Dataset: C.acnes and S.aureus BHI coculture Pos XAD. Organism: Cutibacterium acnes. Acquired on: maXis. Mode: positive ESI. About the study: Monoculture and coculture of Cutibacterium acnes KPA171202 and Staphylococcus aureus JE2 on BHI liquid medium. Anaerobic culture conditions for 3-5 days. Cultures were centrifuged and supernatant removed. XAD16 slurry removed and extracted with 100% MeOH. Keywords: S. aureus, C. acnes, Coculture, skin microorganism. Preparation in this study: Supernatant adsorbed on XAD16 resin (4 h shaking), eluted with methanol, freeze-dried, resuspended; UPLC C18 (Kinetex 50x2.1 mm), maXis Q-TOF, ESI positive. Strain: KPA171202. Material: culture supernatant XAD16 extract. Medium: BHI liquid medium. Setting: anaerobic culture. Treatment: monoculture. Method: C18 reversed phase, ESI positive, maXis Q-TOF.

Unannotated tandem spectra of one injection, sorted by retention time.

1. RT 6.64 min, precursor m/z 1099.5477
m/z;INTENSITY
869.3236;85
595.3244;333
594.3243;1000
506.2294;67
366.2196;201
365.2173;897
359.1593;117
344.1790;82
338.2248;76
337.2225;407
252.1315;65
230.1118;223
229.1532;96
183.1497;83

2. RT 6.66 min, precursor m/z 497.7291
m/z;INTENSITY
443.1595;145
359.1186;467
262.1049;158
261.1216;203
248.0856;258
244.0914;316
233.1660;223
233.1285;473
230.0756;141
185.0567;165
147.0764;147
136.0751;558
120.0788;170
116.0706;1000

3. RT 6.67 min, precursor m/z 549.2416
m/z;INTENSITY
483.1773;96
373.1401;93
369.1358;151
258.1080;92
244.0953;199
241.0855;221
230.1549;140
230.1102;288
229.1539;1000
213.0851;102
195.0695;87
188.0730;88
183.1499;163
133.0602;98

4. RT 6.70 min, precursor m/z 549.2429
m/z;INTENSITY
501.1991;156
369.1382;173
355.1273;116
341.1426;104
258.1091;189
244.0921;192
241.0856;272
230.1549;177
230.1123;122
229.1539;1000
213.0847;173
198.0877;119
147.0767;137
101.0699;126

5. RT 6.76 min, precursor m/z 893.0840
m/z;INTENSITY
495.1804;120
383.2281;172
344.1805;146
292.1003;367
275.0948;189
274.0915;1000
244.1285;126
231.1118;105
230.1138;639
229.1563;166
215.1351;133
204.0846;341
186.0759;121
167.0334;136

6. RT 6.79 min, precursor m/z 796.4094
m/z;INTENSITY
528.3047;253
479.2527;110
366.1628;403
318.1680;193
313.1976;242
312.1901;1000
294.1829;108
245.1128;129
244.1304;143
230.1075;106
229.1517;198
217.1167;685
211.1431;491
183.1451;370

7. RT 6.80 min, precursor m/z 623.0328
m/z;INTENSITY
623.0301;1000
558.0142;290
541.0035;126
540.0054;934
478.9817;77
477.9886;353
475.9916;243
455.9857;194
415.9753;130
413.9743;96
393.9720;203
351.9550;79
331.9525;96
229.1549;83

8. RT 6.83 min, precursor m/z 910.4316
m/z;INTENSITY
910.4332;1000
798.3531;39
797.3604;88
428.2152;41
384.2300;111
383.2270;100
344.1835;51
286.1720;35
274.0980;42
244.1292;64
243.1308;35
230.1528;78
230.1095;40
229.1535;122

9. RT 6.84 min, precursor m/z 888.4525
m/z;INTENSITY
506.2330;43
384.2298;207
383.2285;1000
360.1623;67
359.1580;249
344.1763;61
286.1766;166
274.0902;87
252.1286;51
230.1586;62
230.1156;55
229.1545;568
183.1474;54
155.0802;57

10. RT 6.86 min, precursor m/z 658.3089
m/z;INTENSITY
344.1715;32
303.1791;62
268.1356;46
267.1342;286
246.1117;133
245.1122;1000
244.1282;35
230.1080;34
229.1535;69
227.0974;30
212.1364;32
199.1050;39

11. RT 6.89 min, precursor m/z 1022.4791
m/z;INTENSITY
1022.4826;1000
925.5058;165
924.5026;351
827.4366;107
673.3487;137
595.3445;295
497.2772;139
496.2732;470
468.2753;107
397.2072;207
383.1899;189
284.1238;140
245.1142;119
244.1241;160

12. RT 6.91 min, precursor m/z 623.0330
m/z;INTENSITY
623.0327;1000
558.0192;269
541.0106;187
540.0076;859
477.9896;355
475.9937;214
455.9852;127
415.9716;141
413.9752;120
393.9705;195
273.1344;103
244.1290;93
229.1542;78
183.1466;129

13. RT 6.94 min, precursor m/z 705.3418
m/z;INTENSITY
705.3448;1000
689.3187;170
688.3250;340
616.3367;281
591.2958;182
464.2516;224
447.2142;129
398.2069;85
375.2338;100
351.1389;115
326.2081;80
229.1553;200
211.1449;127
120.0838;146

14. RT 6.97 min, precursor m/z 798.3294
m/z;INTENSITY
798.3312;1000
780.3078;57
711.2972;76
574.2061;136
556.2024;49
528.2067;52
460.1883;179
459.1850;718
441.1775;87
411.1892;61
372.1552;77
244.1308;49
229.1542;69
203.1001;62

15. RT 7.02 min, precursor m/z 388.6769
m/z;INTENSITY
383.1856;48
340.1500;103
294.1417;49
225.1249;156
204.1012;87
203.1023;1000
198.1321;72
197.1283;744
187.0712;69
185.0899;124
159.0762;161
141.0652;59
137.0771;51
136.0753;460

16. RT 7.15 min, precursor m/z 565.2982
m/z;INTENSITY
559.2865;97
469.2399;94
468.2430;214
446.2037;188
339.2027;159
243.1339;104
231.1146;126
230.1140;1000
226.1167;338
221.0906;301
213.0851;91
194.1010;131
193.0954;693
101.0713;67

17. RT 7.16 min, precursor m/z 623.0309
m/z;INTENSITY
623.0323;1000
558.0209;253
541.0031;132
540.0065;877
477.9861;329
475.9942;216
455.9870;157
415.9723;109
413.9725;148
393.9673;158
351.9591;98
331.9498;86
228.1330;109
201.1224;83

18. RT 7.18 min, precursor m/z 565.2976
m/z;INTENSITY
468.2419;139
446.1989;96
440.2453;70
339.2031;155
318.1408;105
231.1167;143
230.1124;1000
226.1186;218
221.0900;325
213.0877;146
198.1209;99
194.1014;125
193.0975;675
115.0876;69

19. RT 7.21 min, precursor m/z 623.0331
m/z;INTENSITY
623.0333;830
558.0168;327
541.0107;113
540.0063;1000
477.9900;358
475.9956;228
455.9859;168
415.9742;87
413.9733;180
393.9709;250
351.9555;134
331.9532;93
284.1278;108
228.1330;129

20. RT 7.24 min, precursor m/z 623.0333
m/z;INTENSITY
623.0322;1000
558.0167;364
541.0108;105
540.0061;933
477.9890;417
475.9925;242
457.9836;93
455.9862;165
415.9710;139
413.9751;188
393.9705;227
331.9514;139
287.9476;101
228.1342;132

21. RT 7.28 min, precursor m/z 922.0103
m/z;INTENSITY
922.0164;1000
919.2953;114
446.2036;121
367.1922;102
331.1589;131
274.0941;142
263.1351;161
246.1109;105
245.1146;144
244.1260;226
230.1120;103
229.1532;167
226.1129;148
211.1396;115

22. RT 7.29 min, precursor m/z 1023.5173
m/z;INTENSITY
1023.5156;1000
638.3350;84
629.3668;84
583.3220;152
496.2760;98
405.2146;95
384.2328;99
383.2291;184
326.2021;132
283.1247;81
261.1249;78
245.1151;164
244.1259;118
229.1533;303

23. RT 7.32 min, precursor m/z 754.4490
m/z;INTENSITY
511.3243;89
440.2488;100
412.2602;131
316.2073;73
315.2051;416
288.2160;57
287.2103;180
245.1308;143
244.1280;1000
230.1093;64
229.1512;97
188.1376;87
174.1303;109
147.0778;54

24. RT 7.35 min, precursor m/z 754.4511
m/z;INTENSITY
752.3046;80
440.2458;97
412.2596;195
330.1770;81
315.2039;370
288.2171;93
287.2115;448
245.1337;145
244.1297;1000
229.1540;236
215.1379;164
211.1424;84
169.1307;97
147.0779;175

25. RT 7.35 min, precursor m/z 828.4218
m/z;INTENSITY
711.3602;484
596.3030;328
503.2189;339
476.2274;435
475.2203;713
387.1583;197
386.1571;752
359.1693;246
358.1644;1000
326.2087;226
273.0807;202
229.1503;245
227.0945;179
211.1439;344

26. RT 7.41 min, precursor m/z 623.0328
m/z;INTENSITY
623.0329;900
621.4153;78
558.0131;275
541.0060;73
540.0049;1000
477.9881;256
475.9966;179
455.9852;211
415.9772;164
413.9742;132
393.9657;138
351.9573;90
331.9530;80
289.9414;108

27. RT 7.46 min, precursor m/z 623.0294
m/z;INTENSITY
623.0300;1000
558.0176;323
541.0141;94
540.0052;843
477.9912;324
475.9960;198
457.9868;82
455.9845;230
415.9671;89
413.9791;172
393.9684;217
371.9661;62
351.9620;88
331.9580;100

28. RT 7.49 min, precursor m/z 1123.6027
m/z;INTENSITY
780.4264;233
653.3751;376
652.3716;781
584.3245;306
583.3215;436
540.2859;252
539.2836;954
511.2903;298
472.2369;398
455.2614;179
392.2188;694
344.1805;657
295.1628;1000
227.1001;198

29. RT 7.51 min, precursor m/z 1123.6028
m/z;INTENSITY
780.4200;184
653.3861;220
652.3682;647
584.3348;182
583.3203;465
540.2861;376
539.2847;1000
511.2924;458
472.2377;417
454.2324;204
392.2150;432
344.1807;774
295.1636;760
227.1033;191

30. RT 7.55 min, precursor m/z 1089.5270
m/z;INTENSITY
715.3355;194
714.3476;451
602.2697;228
601.2596;488
573.2578;143
489.2735;144
454.1904;529
377.1868;329
376.1873;1000
344.1775;119
262.1316;138
261.1224;667
244.1269;144
233.1277;346

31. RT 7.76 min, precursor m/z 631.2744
m/z;INTENSITY
375.1812;70
328.1654;79
283.1390;56
276.1179;68
258.1084;229
241.0799;153
240.0988;57
230.1010;198
229.1530;88
229.0969;1000
188.0742;71
184.0762;306
183.0938;103
130.0484;71

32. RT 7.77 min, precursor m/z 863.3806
m/z;INTENSITY
546.2631;132
411.1851;702
383.1898;163
344.1983;134
290.1342;1000
263.1379;173
244.1271;118
230.1141;175
229.1554;372
215.1341;112
197.1275;132
193.0810;128
185.0900;139
159.0769;93

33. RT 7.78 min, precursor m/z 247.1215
m/z;INTENSITY
245.1064;1000
244.1007;110
243.0902;103
219.1002;185
218.0969;791
217.0883;396
217.0567;35
205.0689;34
189.0674;34
160.1090;61
131.0663;80
130.0648;726
124.0871;65
99.0693;34

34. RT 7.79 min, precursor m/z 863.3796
m/z;INTENSITY
453.2095;80
412.1888;71
411.1845;438
383.1931;143
340.1482;80
326.1973;81
291.1320;179
290.1353;1000
261.1272;120
245.1148;73
235.1109;77
229.1367;94
185.0938;95
159.0761;99

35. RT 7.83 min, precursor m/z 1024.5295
m/z;INTENSITY
653.3793;343
652.3683;525
584.3325;223
583.3170;364
540.2878;377
539.2878;1000
511.2856;421
441.2625;169
392.2161;740
373.1692;176
355.1581;309
296.1686;178
295.1656;853
245.1157;723

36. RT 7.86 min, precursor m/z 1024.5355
m/z;INTENSITY
653.3731;295
652.3706;486
584.3210;203
583.3249;472
540.2908;281
539.2864;1000
511.2908;324
392.2154;770
373.1738;246
355.1624;161
314.1882;204
296.1725;157
295.1648;899
245.1127;480

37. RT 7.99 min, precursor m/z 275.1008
m/z;INTENSITY
273.1737;99
212.0691;131
202.0868;609
194.0654;137
185.0826;227
184.0746;1000
167.0741;84
166.0609;75
159.0921;143
156.0797;356
130.0661;195
129.0738;104
123.0821;74
106.0870;144

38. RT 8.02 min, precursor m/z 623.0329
m/z;INTENSITY
623.0341;766
559.0157;94
558.0161;442
540.0041;1000
477.9887;299
475.9956;202
457.9843;94
455.9883;121
415.9744;184
413.9771;188
393.9712;231
331.9520;110
289.9427;93
269.9364;110

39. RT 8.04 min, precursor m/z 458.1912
m/z;INTENSITY
410.1710;65
343.1471;68
313.1564;69
255.1364;86
237.1051;67
230.1593;120
229.1534;1000
225.0525;69
215.0753;72
202.0472;156
200.0663;81
188.0740;68
140.0690;70
120.0818;99

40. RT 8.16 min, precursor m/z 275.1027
m/z;INTENSITY
230.1383;72
203.1003;107
202.0841;504
198.0510;68
185.0782;144
184.0751;1000
183.0904;192
168.0827;266
159.0915;298
157.0793;121
156.0823;542
147.0410;497
118.0653;106
111.0783;67

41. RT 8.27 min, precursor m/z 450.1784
m/z;INTENSITY
322.1215;236
321.1208;1000
303.1141;170
276.1093;74
275.1161;469
257.1064;376
247.1131;151
246.1104;292
245.1074;805
232.0966;202
177.0501;68
158.0509;68
131.0635;120
130.0639;718

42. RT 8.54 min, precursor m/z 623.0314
m/z;INTENSITY
623.0300;828
558.0156;282
541.0132;123
540.0071;1000
477.9870;401
475.9934;187
455.9880;179
415.9700;158
413.9742;94
393.9673;160
351.9611;107
331.9558;86
290.9263;92
289.9456;78

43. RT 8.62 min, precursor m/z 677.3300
m/z;INTENSITY
677.3310;620
517.2885;99
516.2789;126
515.2846;1000
453.2878;82
340.1792;66
333.1512;59
269.1154;65
244.1290;73
211.0313;69
181.0612;58
170.0616;95
169.1362;72
133.0836;73

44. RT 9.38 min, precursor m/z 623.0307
m/z;INTENSITY
623.0327;1000
558.0128;509
541.0042;92
540.0042;845
477.9892;321
475.9915;266
457.9841;111
455.9832;146
415.9671;164
413.9700;263
393.9651;316
333.9457;89
329.9549;186
289.9434;113

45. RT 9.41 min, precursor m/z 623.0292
m/z;INTENSITY
623.0295;802
620.4470;476
619.4340;413
558.0117;198
540.0014;1000
478.9773;135
477.9893;400
475.9968;224
455.9855;184
415.9698;133
393.9666;154
331.9519;150
329.9622;175
291.9332;132

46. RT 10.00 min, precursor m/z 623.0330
m/z;INTENSITY
623.0323;874
558.0199;353
541.0291;114
540.0055;1000
478.9839;108
477.9844;207
475.9938;222
455.9823;199
415.9736;154
413.9750;305
393.9646;219
351.9646;216
331.9510;140
176.0628;131

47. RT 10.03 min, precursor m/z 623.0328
m/z;INTENSITY
623.0298;1000
558.0182;309
541.0130;148
540.0031;979
478.9913;125
477.9897;507
475.9864;236
455.9813;111
415.9718;285
413.9855;127
395.9733;107
393.9716;183
351.9604;154
331.9508;195

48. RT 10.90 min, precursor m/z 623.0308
m/z;INTENSITY
623.0312;742
620.1923;96
562.2643;99
558.0123;194
540.0057;1000
477.9904;274
457.9693;85
415.9760;209
413.9870;91
393.9684;178
282.2872;92
282.1466;96
243.9338;84
162.0492;91

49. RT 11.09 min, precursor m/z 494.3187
m/z;INTENSITY
437.1896;128
421.2296;152
383.1692;97
366.1703;269
365.1664;1000
350.1339;67
327.1139;79
309.1001;747
271.0541;68
254.0470;248
253.0389;809
195.1154;131
177.0093;99
147.1137;196

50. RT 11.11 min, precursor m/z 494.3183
m/z;INTENSITY
437.1911;84
421.2258;202
383.1812;76
366.1718;194
365.1650;735
327.1175;142
310.1089;151
309.1052;851
271.0519;105
254.0428;147
253.0421;1000
199.0878;43
147.1157;211
120.0768;47

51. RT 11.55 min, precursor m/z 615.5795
m/z;INTENSITY
615.5801;1000
559.5152;109
426.1307;39
404.1392;41
385.9423;42
315.1973;48
294.1227;42
290.1107;46
216.0553;44
175.0299;48
147.0010;45
142.9355;41
131.1056;39
120.0813;42

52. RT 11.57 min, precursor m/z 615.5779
m/z;INTENSITY
615.5734;1000
570.2598;48
560.4960;61
559.5238;193
468.1687;59
435.1776;57
273.0451;52
257.1858;49
257.0316;58
251.0262;68
223.1839;55
191.0388;50

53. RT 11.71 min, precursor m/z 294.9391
m/z;INTENSITY
293.1218;85
254.2807;113
250.1589;278
249.1587;1000
248.1454;90
227.0647;85
221.1673;294
201.1040;80
179.0673;83
165.0234;88
158.9622;102
151.1441;82
137.0750;94
131.0124;135

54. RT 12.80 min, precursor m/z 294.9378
m/z;INTENSITY
293.2011;118
251.1655;85
251.0297;97
250.1606;178
249.1578;1000
247.1034;70
239.1285;91
221.1650;207
209.0106;128
193.1284;107
164.9972;71
158.9677;189
131.0104;76
125.0705;103

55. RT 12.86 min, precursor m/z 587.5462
m/z;INTENSITY
587.5504;1000
547.0197;41
517.0032;41
476.2740;44
399.1852;56
381.0709;38
368.1580;40
355.1365;39
331.1733;39
301.1338;43
273.1159;38
251.0345;49
184.9711;38
175.0340;118

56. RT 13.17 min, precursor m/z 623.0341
m/z;INTENSITY
623.0347;872
558.0192;288
541.0110;170
540.0066;1000
477.9895;435
475.9916;184
455.9836;217
415.9725;142
413.9773;222
393.9679;145
351.9573;96
331.9465;94
289.9491;62
125.9915;71

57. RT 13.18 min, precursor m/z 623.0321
m/z;INTENSITY
623.0333;963
558.0197;229
541.0176;72
540.0071;1000
539.9583;80
477.9891;456
475.9919;375
457.9865;69
455.9858;255
415.9720;93
413.9765;149
393.9689;204
331.9543;157
287.9479;83

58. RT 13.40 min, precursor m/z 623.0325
m/z;INTENSITY
623.0314;952
558.0149;364
541.0013;96
540.0064;1000
477.9878;406
475.9910;254
455.9863;173
415.9707;144
413.9757;100
393.9695;220
351.9596;109
331.9524;124
289.9400;75
269.9366;67

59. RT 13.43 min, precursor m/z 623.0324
m/z;INTENSITY
623.0306;887
558.0166;326
541.0041;104
540.0057;1000
477.9897;346
475.9928;262
457.9813;74
455.9859;185
415.9720;155
413.9748;188
393.9674;224
351.9612;66
331.9522;111
289.9418;86

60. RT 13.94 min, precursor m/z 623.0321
m/z;INTENSITY
623.0329;945
558.0187;382
541.0128;107
540.0068;1000
477.9910;410
475.9938;231
455.9863;210
415.9751;144
413.9766;121
393.9693;246
351.9565;79
331.9530;101
329.9574;58
289.9418;67

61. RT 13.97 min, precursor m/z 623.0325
m/z;INTENSITY
623.0330;998
558.0159;390
541.0125;144
540.0065;1000
478.9851;83
477.9884;410
475.9920;237
455.9877;215
415.9710;150
413.9758;151
393.9693;260
351.9594;105
331.9538;132
289.9454;85
